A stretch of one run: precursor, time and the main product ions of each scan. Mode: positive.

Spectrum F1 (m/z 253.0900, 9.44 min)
MZ: [123.128,137.126,168.979,174.970,177.032,183.049,193.202,195.209,197.151,211.017,217.199,225.205,235.172,235.892]
height: [5,6,8,9,6,6,7,35,10,69,41,5,100,10]

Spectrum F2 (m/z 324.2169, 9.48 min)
MZ: [279.057,306.152,307.176]
height: [100,26,10]

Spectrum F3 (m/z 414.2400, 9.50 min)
MZ: [103.075,257.057,313.120,369.182]
height: [5,4,100,29]

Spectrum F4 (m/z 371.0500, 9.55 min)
MZ: [116.968,195.036,268.949,310.997,311.222,329.007,353.043,371.055]
height: [14,100,8,9,3,10,4,5]

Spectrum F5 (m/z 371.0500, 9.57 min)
MZ: [110.979,129.011,146.971,195.046,241.213,259.155,268.190,311.157,312.192,315.149,325.383,328.968,353.154,355.174]
height: [9,23,24,12,28,100,13,27,9,17,9,79,28,37]

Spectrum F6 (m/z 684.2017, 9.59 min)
MZ: [149.045,221.084,225.042,239.094,266.999,281.051,285.009,299.061,324.986,341.018,355.069,359.028,400.985,418.994]
height: [50,42,35,18,7,19,32,19,9,66,29,100,14,8]

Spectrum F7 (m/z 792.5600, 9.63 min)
MZ: [605.573,606.714,607.596,608.322,651.569,774.597,775.480]
height: [17,18,100,3,15,6,5]

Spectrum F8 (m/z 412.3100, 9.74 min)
MZ: [103.050,145.035,175.108,191.199,251.228,331.277,335.281,349.303,352.098,353.295,354.296,367.250,394.294,395.321]
height: [13,7,16,25,9,8,12,23,10,33,7,100,37,34]

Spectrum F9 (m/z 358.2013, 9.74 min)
MZ: [91.054,109.007,144.103,164.074,197.189,265.057,299.221,346.918]
height: [22,13,19,15,46,15,100,14]

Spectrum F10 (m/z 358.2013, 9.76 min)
MZ: [295.201,299.205,312.364,313.174,340.360,341.307]
height: [11,15,4,100,3,5]

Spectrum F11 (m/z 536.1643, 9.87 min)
MZ: [147.066,149.045,167.055,221.084,223.063,225.043,239.095,281.051,299.062,326.966,341.018,344.976,359.028,415.037]
height: [5,59,12,12,11,4,6,87,100,7,12,26,15,48]

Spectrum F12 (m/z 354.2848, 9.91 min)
MZ: [103.026,175.025,309.231,336.039,337.146]
height: [100,71,7,8,38]

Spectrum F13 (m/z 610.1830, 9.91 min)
MZ: [149.045,221.084,239.095,266.999,281.051,285.010,299.062,344.976,355.070,400.985,415.037,418.995,425.325,481.176]
height: [17,27,12,5,14,28,18,5,100,12,9,6,5,3]

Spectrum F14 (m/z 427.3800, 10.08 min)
MZ: [111.083,128.993,269.162,287.216,382.403,409.340,410.321]
height: [7,20,100,26,8,6,7]

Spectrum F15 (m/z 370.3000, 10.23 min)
MZ: [84.995,191.070,195.053,209.123,227.198,255.175,294.938,307.319,311.188,312.262,325.197,329.034,352.248,353.212]
height: [10,12,7,19,5,5,5,10,100,5,29,31,8,15]

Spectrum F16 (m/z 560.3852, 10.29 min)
MZ: [184.016,291.163,417.250,455.302,461.239,479.322,487.039,497.404,502.278,515.288,515.967,542.313,543.315,552.102]
height: [5,5,31,5,16,9,5,18,5,31,6,22,100,5]

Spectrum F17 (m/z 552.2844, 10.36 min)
MZ: [331.130,387.193,395.101,433.154,451.164]
height: [5,18,25,13,100]

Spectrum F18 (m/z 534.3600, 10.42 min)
MZ: [432.218,433.229,488.343,489.285,489.929]
height: [11,19,33,100,5]

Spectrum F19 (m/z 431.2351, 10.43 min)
MZ: [98.984,208.953,210.950,263.047,319.109,343.014,361.027,375.172]
height: [100,17,8,16,73,5,6,100]

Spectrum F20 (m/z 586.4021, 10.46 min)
MZ: [181.190,431.368,465.307,487.335,495.561,505.499,523.379,526.319,528.418,541.485,545.296,551.431,568.344,569.420]
height: [5,27,6,100,6,13,26,15,6,27,11,6,35,24]

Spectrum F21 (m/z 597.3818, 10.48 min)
MZ: [195.234,397.266,456.396,483.309,515.538,523.267,537.816,541.284,551.430,552.336,561.273,565.251,579.380,580.183]
height: [21,22,17,25,21,23,39,70,38,24,31,26,100,23]

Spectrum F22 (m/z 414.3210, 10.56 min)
MZ: [97.098,109.083,111.127,123.075,137.065,144.941,193.114,211.093,217.104,235.103,337.206,355.204,369.214,414.321]
height: [4,3,3,3,4,10,14,31,7,5,4,22,2,100]

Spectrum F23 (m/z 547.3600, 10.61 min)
MZ: [362.289,405.254,442.381,484.353,487.381,488.468,489.454,502.234,529.485,538.494]
height: [19,6,4,4,12,12,3,100,26,42]

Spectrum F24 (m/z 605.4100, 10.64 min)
MZ: [265.260,545.481,546.417,547.386]
height: [4,4,16,100]

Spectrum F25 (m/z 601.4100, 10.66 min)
MZ: [319.392,488.397,502.343,509.283,520.730,538.534,541.400,543.367,545.405,546.282,556.504,575.582,583.425,584.550]
height: [33,25,25,61,30,29,24,36,100,66,35,32,81,78]

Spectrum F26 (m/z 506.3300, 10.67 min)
MZ: [353.187,376.175,377.179,432.238,433.241,461.221,489.304]
height: [4,27,40,25,65,100,51]

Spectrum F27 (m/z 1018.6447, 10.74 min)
MZ: [531.488,532.319,753.210,831.543,844.613,854.882,897.549,900.787,959.033,960.505,962.600,1000.561,1001.660,1002.455]
height: [40,94,20,25,18,31,21,19,26,38,26,100,18,27]

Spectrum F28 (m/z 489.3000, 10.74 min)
MZ: [319.109,320.113,321.115,375.173,376.175,377.178,433.241]
height: [6,20,23,9,60,100,10]

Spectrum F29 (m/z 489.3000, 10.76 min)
MZ: [376.231,377.209,431.435,432.312,433.274]
height: [7,10,3,28,100]

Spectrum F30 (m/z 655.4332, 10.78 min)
MZ: [315.174,353.406,371.336,461.339,470.437,510.257,543.112,545.360,597.429,599.302,600.434,610.410,637.497,655.441]
height: [9,8,12,17,23,8,7,100,48,58,11,13,17,49]

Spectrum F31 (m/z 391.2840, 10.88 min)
MZ: [113.081,148.985,166.965,261.087,279.100,335.182,373.297]
height: [40,100,22,25,99,6,12]

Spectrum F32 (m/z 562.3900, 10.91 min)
MZ: [433.246,470.488,487.360,488.427,489.357,499.389,502.320,506.576,516.440,517.387,518.563,544.436,545.370,554.333]
height: [14,7,99,10,10,29,9,9,9,100,7,46,23,8]

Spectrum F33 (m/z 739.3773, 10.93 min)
MZ: [179.078,425.185,452.137,531.089,553.316,554.442,622.317,641.675,677.655,679.536,683.078,720.069,721.441,722.433]
height: [17,19,17,19,17,58,19,28,18,31,21,41,40,100]

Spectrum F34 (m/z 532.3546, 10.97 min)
MZ: [319.109,375.172,431.234,487.297,532.355]
height: [4,100,79,28,5]

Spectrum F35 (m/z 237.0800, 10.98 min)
MZ: [116.968,134.979,195.036,237.083]
height: [59,9,100,13]

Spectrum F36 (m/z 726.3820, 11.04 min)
MZ: [364.309,410.097,532.329,541.539,585.629,591.649,595.515,628.631,663.544,668.653,681.420,691.359,708.417,709.308]
height: [29,65,31,86,59,32,30,32,50,41,100,25,80,46]

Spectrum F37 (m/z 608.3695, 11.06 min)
MZ: [267.328,423.358,478.468,503.456,526.527,533.129,535.383,545.383,549.376,552.173,563.333,576.476,590.276,591.430]
height: [35,16,14,14,18,17,21,37,15,31,83,21,100,86]

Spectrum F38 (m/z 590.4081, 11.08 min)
MZ: [403.216,485.374,502.518,527.443,529.398,530.385,533.329,545.357,546.277,548.338,549.402,555.461,572.204,573.443]
height: [20,18,18,56,23,18,22,100,34,18,22,15,76,83]

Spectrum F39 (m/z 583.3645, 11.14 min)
MZ: [481.267,482.211,483.010,491.358,507.279,510.349,520.221,525.464,527.383,538.480,542.321,565.384,566.421,568.934]
height: [25,100,10,6,9,7,16,27,22,29,9,33,6,6]

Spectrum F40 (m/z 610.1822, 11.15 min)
MZ: [149.045,221.084,239.095,266.999,281.051,285.009,299.062,344.975,355.070,400.984,415.036,418.995,425.326]
height: [17,28,13,5,13,28,19,5,100,13,9,6,4]

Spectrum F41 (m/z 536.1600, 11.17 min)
MZ: [149.045,167.055,221.084,223.063,281.051,299.062,341.018,344.975,359.028,378.180,415.036,434.244,435.248,503.108]
height: [51,11,12,12,92,100,11,17,16,6,63,12,7,7]

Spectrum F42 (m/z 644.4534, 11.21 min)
MZ: [158.100,463.364,464.327,487.393,523.315,563.190,581.389,586.426,599.316,600.287,601.321,626.328,627.540,635.689]
height: [5,4,5,8,5,5,7,4,15,100,38,9,17,5]

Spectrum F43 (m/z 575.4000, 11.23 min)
MZ: [357.300,458.367,488.262,496.858,498.488,512.417,517.218,519.296,530.295,533.417,539.271,557.453,558.377,566.913]
height: [20,18,47,16,17,26,27,21,27,43,22,100,46,44]

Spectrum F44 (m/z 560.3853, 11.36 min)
MZ: [266.996,346.747,403.337,423.408,427.140,472.562,479.386,482.178,487.420,497.405,515.250,524.307,542.358,543.321]
height: [21,12,11,15,11,11,11,13,44,35,100,22,63,39]

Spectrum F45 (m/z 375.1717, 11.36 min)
MZ: [263.047,319.109,375.172]
height: [50,100,51]

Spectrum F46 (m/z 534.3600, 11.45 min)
MZ: [321.112,375.172,376.175,377.178,431.237,432.238,433.240,489.303,534.360]
height: [3,13,69,93,4,41,100,37,7]

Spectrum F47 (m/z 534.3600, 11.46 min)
MZ: [432.264,433.289,487.439,488.368,489.302,489.987]
height: [12,18,3,34,100,5]

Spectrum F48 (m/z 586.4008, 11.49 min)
MZ: [225.163,298.979,361.253,362.298,431.303,465.352,476.079,487.363,505.433,523.309,526.358,541.498,568.257,569.487]
height: [5,5,5,7,14,5,9,100,8,20,12,15,10,58]

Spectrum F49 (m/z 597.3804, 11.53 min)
MZ: [233.107,355.185,497.200,504.241,524.325,534.440,537.295,538.190,539.190,541.211,552.442,579.231,579.949,589.159]
height: [25,22,21,26,40,36,44,22,33,22,72,100,39,58]

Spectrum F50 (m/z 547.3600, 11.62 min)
MZ: [361.267,362.288,405.348,407.135,442.300,466.802,487.282,488.467,489.349,502.271,529.265,530.544,538.130]
height: [5,27,9,3,5,3,4,5,4,100,42,13,5]

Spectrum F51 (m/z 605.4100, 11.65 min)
MZ: [265.223,546.395,547.378,548.050,587.353]
height: [7,16,100,4,3]

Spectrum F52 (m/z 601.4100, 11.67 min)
MZ: [451.288,452.276,502.251,503.400,509.314,530.391,538.406,545.304,555.374,556.304,558.440,565.742,583.542,584.565]
height: [41,100,12,17,25,14,22,17,16,81,11,13,55,51]

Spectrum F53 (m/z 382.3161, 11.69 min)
MZ: [103.037,175.110,195.847,307.043,312.383,319.211,322.227,323.245,326.268,337.289,340.151,347.210,364.284,365.344]
height: [100,58,3,3,3,7,7,3,7,59,7,5,29,11]

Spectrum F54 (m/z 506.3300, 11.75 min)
MZ: [99.043,139.860,142.838,191.147,298.713,375.171,376.175,377.178,387.171,392.193,432.237,433.240,489.303]
height: [3,4,3,3,3,8,51,67,4,3,30,100,63]

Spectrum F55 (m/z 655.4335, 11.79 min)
MZ: [203.102,255.185,267.302,315.335,371.354,470.438,543.270,545.441,597.307,599.275,610.494,619.212,620.547,637.525]
height: [6,5,5,7,11,14,7,100,35,77,5,5,5,16]

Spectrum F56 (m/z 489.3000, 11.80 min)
MZ: [263.046,264.052,319.110,320.113,321.115,341.148,375.174,376.175,377.178]
height: [7,7,15,47,47,3,11,53,100]

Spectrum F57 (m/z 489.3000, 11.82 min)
MZ: [376.165,377.222,431.218,432.256,433.228,433.851]
height: [8,12,3,27,100,5]

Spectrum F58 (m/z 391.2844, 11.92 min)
MZ: [113.058,148.946,167.015,260.989,279.122,346.253,373.372,374.265]
height: [35,100,25,27,97,3,7,6]

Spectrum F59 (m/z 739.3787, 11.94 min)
MZ: [184.087,384.985,511.312,545.523,554.551,641.483,647.204,680.400,681.640,694.500,711.737,712.401,721.275,722.346]
height: [37,20,18,35,87,56,18,19,22,25,29,21,100,76]

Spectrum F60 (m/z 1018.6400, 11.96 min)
MZ: [424.307,445.353,532.301,599.171,624.548,852.437,872.631,881.080,897.591,931.535,938.552,956.630,1000.455,1001.475]
height: [36,31,27,40,31,24,32,71,31,35,94,33,100,33]

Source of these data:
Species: Mus musculus
Acquired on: LTQ Orbitrap Velos
Study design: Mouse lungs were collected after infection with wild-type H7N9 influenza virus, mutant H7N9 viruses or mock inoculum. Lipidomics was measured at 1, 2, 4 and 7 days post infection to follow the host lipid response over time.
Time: 2 days
Method: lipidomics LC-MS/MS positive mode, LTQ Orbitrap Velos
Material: lung
Dataset: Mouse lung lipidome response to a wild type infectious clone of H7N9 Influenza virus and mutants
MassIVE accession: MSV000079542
